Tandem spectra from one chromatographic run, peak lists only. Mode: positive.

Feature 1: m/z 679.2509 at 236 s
337.104; 53%
338.109; 12%
365.136; 100%
366.140; 23%
367.142; 4%

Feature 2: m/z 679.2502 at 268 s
337.104; 57%
338.107; 12%
365.136; 100%
366.138; 27%
367.141; 3%

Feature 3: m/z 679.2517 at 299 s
337.106; 56%
338.105; 11%
339.112; 2%
365.062; 2%
365.137; 100%
366.140; 24%
367.140; 3%

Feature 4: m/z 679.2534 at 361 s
337.105; 54%
338.108; 12%
365.137; 100%
366.141; 18%
367.142; 3%

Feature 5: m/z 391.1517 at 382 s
105.032; 5%
131.003; 5%
149.058; 10%
179.003; 5%
197.016; 9%
215.024; 11%
271.092; 5%
391.151; 100%

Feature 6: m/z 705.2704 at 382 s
184.074; 3%
337.105; 17%
338.107; 4%
365.136; 14%
391.152; 100%
392.156; 23%
393.162; 4%
407.059; 3%
408.057; 3%

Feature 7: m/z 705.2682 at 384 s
184.071; 10%
337.106; 17%
338.106; 6%
365.134; 35%
366.142; 5%
391.097; 5%
391.152; 100%
392.158; 20%
393.161; 5%
407.056; 10%
409.059; 7%

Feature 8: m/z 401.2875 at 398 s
105.033; 11%
133.971; 5%
149.060; 16%
179.004; 5%
197.010; 6%
215.022; 9%
285.063; 3%
399.309; 11%
401.287; 100%

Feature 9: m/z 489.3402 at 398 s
215.024; 5%
419.179; 21%
437.189; 13%
438.187; 3%
439.183; 5%
442.191; 3%
489.342; 100%

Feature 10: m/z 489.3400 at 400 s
149.057; 4%
215.022; 10%
285.064; 6%
417.083; 6%
419.180; 23%
420.192; 5%
437.193; 20%
487.357; 7%
489.340; 100%

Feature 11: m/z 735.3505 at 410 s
146.982; 2%
221.055; 2%
321.144; 10%
337.105; 5%
419.184; 8%
420.191; 2%
421.141; 2%
421.233; 100%
422.236; 23%
423.241; 4%

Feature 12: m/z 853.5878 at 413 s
853.464; 3%
853.587; 100%

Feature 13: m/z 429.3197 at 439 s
149.060; 10%
215.026; 5%
267.057; 5%
311.291; 6%
324.328; 11%
407.059; 12%
429.319; 100%

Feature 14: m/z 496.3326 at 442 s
493.323; 8%
496.330; 100%

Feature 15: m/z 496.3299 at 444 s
493.323; 6%
493.822; 12%
494.334; 5%
496.330; 100%

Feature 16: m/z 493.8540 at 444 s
105.036; 100%
149.057; 62%
203.113; 74%

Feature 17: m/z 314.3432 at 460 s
105.034; 39%
106.036; 4%
149.060; 100%
150.063; 11%
172.204; 3%
296.330; 9%
312.364; 18%
314.343; 43%

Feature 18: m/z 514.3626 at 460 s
117.091; 4%
391.149; 4%
511.211; 100%
512.212; 55%

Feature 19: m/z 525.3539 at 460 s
133.086; 5%
327.203; 3%
337.105; 2%
522.343; 8%
522.602; 3%
525.353; 100%

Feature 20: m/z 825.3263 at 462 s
337.105; 15%
338.108; 3%
511.210; 100%
512.213; 35%
513.217; 7%

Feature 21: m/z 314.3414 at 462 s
105.034; 34%
106.036; 3%
149.060; 100%
150.063; 10%
172.205; 4%
296.327; 4%
312.364; 25%
314.343; 36%

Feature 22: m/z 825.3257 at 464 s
337.105; 14%
338.108; 4%
511.210; 100%
512.213; 35%
513.216; 7%

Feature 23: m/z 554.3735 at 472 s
299.058; 3%
337.108; 4%
355.069; 3%
551.360; 5%
551.637; 3%
554.374; 100%

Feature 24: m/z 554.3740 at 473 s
117.094; 1%
337.102; 2%
371.100; 2%
551.366; 2%
551.635; 2%
552.650; 2%
554.374; 100%

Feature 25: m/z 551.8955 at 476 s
80.949; 33%
117.092; 38%
175.133; 100%
331.210; 33%
337.104; 46%

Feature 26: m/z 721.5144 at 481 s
184.073; 18%
185.076; 5%
407.049; 3%
721.511; 100%

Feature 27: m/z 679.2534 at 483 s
337.106; 49%
338.109; 11%
365.137; 100%
366.141; 23%
367.146; 4%
677.482; 34%

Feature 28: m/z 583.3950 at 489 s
117.090; 2%
175.132; 2%
337.104; 1%
558.017; 1%
580.387; 2%
583.395; 100%

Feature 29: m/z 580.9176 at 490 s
117.091; 100%
175.132; 59%
331.215; 64%

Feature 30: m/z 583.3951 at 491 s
117.093; 2%
175.132; 2%
337.103; 2%
558.021; 2%
583.396; 100%

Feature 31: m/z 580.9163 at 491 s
117.090; 100%
337.107; 64%
389.248; 56%

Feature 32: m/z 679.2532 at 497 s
337.105; 54%
338.107; 11%
365.136; 100%
366.140; 26%
367.145; 3%
525.183; 2%
581.244; 7%
582.245; 3%
637.309; 9%
638.316; 3%

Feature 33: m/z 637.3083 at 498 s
147.117; 7%
239.047; 5%
295.111; 2%
337.024; 21%
338.027; 3%
393.087; 32%
394.089; 7%
469.118; 5%
525.181; 31%
526.184; 9%
581.244; 100%
582.247; 33%
583.251; 6%
637.307; 39%

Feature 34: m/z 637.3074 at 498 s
147.117; 7%
239.048; 4%
295.110; 3%
337.024; 26%
338.029; 3%
393.087; 38%
394.091; 5%
469.119; 6%
525.181; 31%
526.184; 9%
581.244; 100%
582.248; 32%
583.250; 7%
637.307; 40%

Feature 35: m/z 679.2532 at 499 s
337.028; 4%
337.105; 45%
338.108; 10%
365.138; 100%
366.140; 23%
367.137; 3%
393.087; 12%
525.180; 15%
526.191; 4%
581.243; 57%
582.250; 19%
583.259; 3%
637.307; 38%
638.313; 14%

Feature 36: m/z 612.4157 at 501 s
117.093; 2%
175.132; 2%
233.173; 2%
389.251; 1%
609.338; 10%
609.415; 1%
610.343; 5%
612.416; 100%

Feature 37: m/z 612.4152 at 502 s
117.091; 2%
337.107; 1%
609.344; 7%
609.905; 2%
610.347; 3%
612.417; 100%

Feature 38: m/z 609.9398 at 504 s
117.091; 100%
175.133; 41%
233.173; 40%
283.265; 26%
295.160; 31%
337.105; 83%

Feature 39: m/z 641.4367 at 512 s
117.090; 5%
139.022; 2%
171.013; 2%
175.132; 4%
283.261; 2%
312.302; 2%
391.310; 3%
641.438; 100%

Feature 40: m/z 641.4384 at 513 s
117.091; 3%
137.010; 1%
155.016; 1%
171.014; 2%
175.133; 4%
389.254; 1%
641.437; 100%

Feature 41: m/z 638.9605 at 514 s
117.090; 43%
175.131; 100%
186.124; 32%
323.147; 26%
371.240; 23%
637.404; 47%

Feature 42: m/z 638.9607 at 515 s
117.090; 83%
175.134; 100%
215.145; 26%
233.171; 35%
313.202; 37%
391.310; 24%
637.386; 33%

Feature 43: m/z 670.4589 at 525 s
670.459; 100%
670.819; 3%

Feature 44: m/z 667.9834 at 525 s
117.092; 100%
175.131; 44%
186.123; 45%
233.174; 44%
291.226; 31%
313.200; 35%
337.097; 31%
351.123; 32%
447.287; 35%

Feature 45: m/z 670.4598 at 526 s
117.091; 4%
175.132; 3%
233.179; 1%
255.159; 1%
291.217; 1%
337.103; 1%
389.256; 1%
670.459; 100%

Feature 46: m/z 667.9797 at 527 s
117.091; 100%
175.133; 90%
233.174; 39%
337.105; 24%
338.106; 17%
389.252; 16%
487.319; 26%
665.430; 31%

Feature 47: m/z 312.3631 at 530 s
105.035; 47%
149.060; 100%
150.063; 9%
310.309; 4%
312.364; 96%

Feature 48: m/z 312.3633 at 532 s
105.034; 34%
149.059; 87%
150.061; 6%
310.312; 5%
312.364; 100%

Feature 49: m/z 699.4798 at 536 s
83.086; 3%
175.129; 4%
184.074; 29%
299.053; 3%
337.103; 7%
338.106; 3%
699.478; 100%

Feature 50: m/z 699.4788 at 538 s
117.092; 5%
175.134; 2%
184.074; 7%
233.171; 2%
311.290; 1%
337.107; 2%
355.072; 1%
359.022; 1%
447.302; 1%
699.481; 100%

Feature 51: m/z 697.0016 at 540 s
117.092; 100%
118.094; 26%
157.105; 24%
175.134; 77%
233.174; 23%
291.213; 36%
313.199; 26%
337.109; 42%
389.248; 32%
487.329; 22%
693.457; 23%

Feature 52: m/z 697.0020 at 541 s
117.092; 100%
118.094; 22%
175.133; 66%
233.174; 76%
234.176; 26%
291.215; 25%
311.292; 19%
313.201; 30%
331.206; 24%
337.109; 38%
505.347; 38%
693.447; 40%
694.462; 20%

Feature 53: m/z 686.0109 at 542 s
115.076; 9%
117.091; 41%
175.132; 22%
233.175; 27%
291.220; 5%
353.286; 100%
354.288; 38%
355.286; 10%
447.292; 9%
483.368; 6%
545.363; 6%
621.419; 5%
679.471; 8%

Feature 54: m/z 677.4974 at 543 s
117.092; 8%
137.108; 2%
175.132; 3%
337.105; 52%
338.106; 6%
365.136; 100%
366.141; 20%
367.139; 2%

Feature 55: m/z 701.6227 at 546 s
184.074; 37%
355.072; 11%
355.304; 14%
365.137; 6%
384.327; 100%
385.329; 23%
401.353; 46%
402.358; 11%
665.597; 43%
666.604; 17%
698.473; 36%
698.970; 40%
699.480; 91%
699.979; 73%

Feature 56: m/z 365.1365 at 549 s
105.033; 3%
184.070; 5%
243.099; 12%
365.137; 100%

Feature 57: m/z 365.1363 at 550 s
105.036; 5%
184.075; 6%
243.099; 9%
264.271; 5%
365.137; 100%

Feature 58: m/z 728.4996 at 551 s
117.091; 4%
175.133; 3%
184.074; 100%
185.077; 4%
725.499; 3%
725.835; 3%
728.500; 81%

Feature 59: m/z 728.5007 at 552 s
117.092; 4%
175.133; 3%
184.073; 100%
185.075; 4%
725.494; 3%
725.842; 2%
726.169; 3%
728.501; 81%

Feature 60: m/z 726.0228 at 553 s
117.091; 40%
175.132; 25%
184.073; 100%
186.126; 17%
233.176; 7%
255.155; 6%
291.215; 7%
313.198; 5%
337.102; 8%
389.250; 7%
429.283; 7%
505.344; 9%
621.422; 6%
722.599; 6%

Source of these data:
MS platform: maXis
Method: C18 RP-UPLC maXis Impact positive mode
Run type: blank
Repository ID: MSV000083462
